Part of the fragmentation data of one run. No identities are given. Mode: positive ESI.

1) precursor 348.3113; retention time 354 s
	[82.9453] 5
	[104.9561] 6
	[156.9975] 5
	[165.0576] 5
	[185.1173] 6
	[231.2430] 5
	[256.2604] 20
	[299.9404] 5
	[300.2935] 18
	[348.3104] 100

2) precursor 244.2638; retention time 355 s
	[139.1131] 8
	[168.8267] 10
	[189.1065] 10
	[227.1654] 7
	[231.9658] 6
	[233.0664] 6
	[242.0589] 8
	[244.2659] 100

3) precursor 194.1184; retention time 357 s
	[130.0038] 12
	[135.0416] 17
	[149.0620] 18
	[167.0235] 13
	[167.0690] 17
	[170.9830] 10
	[184.0129] 12
	[194.1204] 100

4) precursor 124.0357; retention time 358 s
	[84.9614] 100

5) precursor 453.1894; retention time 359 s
	[131.9712] 14
	[140.0693] 12
	[184.0727] 25
	[199.8927] 12
	[202.9557] 13
	[262.1572] 14
	[299.1645] 15
	[390.0378] 13
	[411.4175] 14
	[453.1873] 100

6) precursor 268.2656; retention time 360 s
	[181.9590] 7
	[183.0098] 6
	[207.1716] 5
	[221.2045] 5
	[222.0059] 13
	[245.0907] 4
	[250.9729] 8
	[254.1000] 7
	[265.0141] 5
	[268.2656] 100

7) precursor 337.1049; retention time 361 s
	[105.0715] 15
	[240.9829] 17
	[243.1468] 11
	[255.0000] 11
	[277.1355] 11
	[306.9237] 14
	[316.1201] 16
	[323.9730] 13
	[327.2001] 11
	[337.1025] 100

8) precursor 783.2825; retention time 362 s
	[241.1326] 18
	[299.1412] 62
	[309.1201] 22
	[417.1455] 19
	[437.1965] 18
	[475.1758] 52
	[485.1449] 65
	[497.1532] 44
	[642.2286] 20
	[783.2790] 100

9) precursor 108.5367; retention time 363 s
	[86.1036] 11
	[87.0069] 16
	[96.0076] 7
	[97.5133] 10
	[98.5117] 100
	[98.5971] 10

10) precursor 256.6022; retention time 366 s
	[107.0873] 18
	[119.0847] 37
	[135.0796] 100
	[136.0847] 19
	[177.0897] 18
	[178.0593] 27
	[225.0173] 19
	[227.0836] 22
	[236.0863] 19
	[254.0989] 37

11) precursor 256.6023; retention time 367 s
	[107.0870] 29
	[133.0651] 47
	[135.0810] 100
	[149.0360] 17
	[156.0455] 36
	[169.0522] 59
	[225.0226] 26
	[236.0866] 23
	[245.0950] 21
	[254.1041] 47

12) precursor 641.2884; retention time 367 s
	[119.0867] 17
	[187.0758] 5
	[233.0756] 21
	[300.1127] 41
	[367.1486] 12
	[367.6543] 11
	[434.1856] 100
	[434.6872] 52
	[435.1917] 25
	[437.1953] 8

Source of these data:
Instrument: maXis
Run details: run type: pooled QC
Title: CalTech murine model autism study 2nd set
